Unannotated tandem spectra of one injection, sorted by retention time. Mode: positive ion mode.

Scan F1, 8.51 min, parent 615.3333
70.0655 16
126.0546 3
195.1117 2
199.1075 11
221.1125 3
296.1593 6
318.1644 31
397.2075 6
415.2170 100

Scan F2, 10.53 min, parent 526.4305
74.0967 17
100.1118 2
209.1640 3
210.1479 4
226.1905 3
336.2267 8
435.3316 51
453.3417 100

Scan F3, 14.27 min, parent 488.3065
52.0547 2
63.9871 2
74.0970 100
105.0373 5
121.0315 4
139.0425 4
149.0637 3
165.0579 10
183.0686 11
217.1617 4
251.1656 3
274.1071 3
277.1835 3
303.0925 5
415.2170 49

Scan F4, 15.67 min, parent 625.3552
155.0682 2
169.0822 2
183.0989 4
243.1208 3
271.1492 3
273.1281 3
315.1805 2
343.2076 5
387.2335 100
436.2080 25
437.2162 61
606.2452 2
625.3553 77

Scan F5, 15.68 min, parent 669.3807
82.0857 4
227.1259 5
299.1818 5
305.1364 9
343.2114 7
387.2334 100
431.2589 40
436.2087 28
437.2158 68
480.2350 9
481.2403 36
547.3503 5
669.3835 96

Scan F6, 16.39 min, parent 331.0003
98.9841 100
174.9913 5
176.9884 11

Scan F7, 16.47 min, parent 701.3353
90.0680 3
105.8591 3
163.0658 3
183.0980 5
211.1298 4
236.0082 3
255.1557 35
263.0371 7
299.1635 6
303.1227 22
304.1300 40
305.1374 64
348.1368 3
375.1793 100
399.9873 4
419.1877 44
423.1457 16
424.1541 46
425.1622 95
430.4371 3
469.1734 21
495.2029 38
544.1763 15
545.1854 18
701.3376 20

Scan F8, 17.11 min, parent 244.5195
53.0026 6
66.0935 4
67.8926 6
77.0156 100
141.0648 4
172.9079 5
194.9725 7
208.8834 11
212.9381 8
212.9827 21
226.8933 6
230.9499 40
233.0912 4
235.9996 11

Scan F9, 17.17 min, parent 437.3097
308.1942 7
376.2577 100
392.2545 2
419.2292 79

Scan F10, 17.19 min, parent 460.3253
66.9427 3
85.0762 100
376.2575 63
414.2042 65
432.2153 51
455.2329 5

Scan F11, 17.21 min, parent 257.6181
57.0704 100
139.8279 2
216.0935 15
225.0986 53
234.1040 5

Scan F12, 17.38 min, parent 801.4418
67.8991 4
99.0648 2
129.9971 2
227.1245 3
251.9289 3
255.1552 4
271.1501 4
332.8622 3
343.2085 4
475.2855 93
507.2566 3
523.2515 12
524.2609 48
525.2680 100
595.3113 37
644.2812 15
645.2915 30
747.7969 3
772.2118 3
801.4371 11

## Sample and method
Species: Olleya marilimosa
Instrument: Q Exactive Plus
Preparation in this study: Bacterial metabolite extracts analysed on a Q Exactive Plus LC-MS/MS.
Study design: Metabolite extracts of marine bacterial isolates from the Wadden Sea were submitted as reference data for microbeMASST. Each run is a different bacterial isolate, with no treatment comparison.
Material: bacterial metabolite extract
Setting: Wadden Sea isolate
Title: microbeMASST submission MPI Bremen
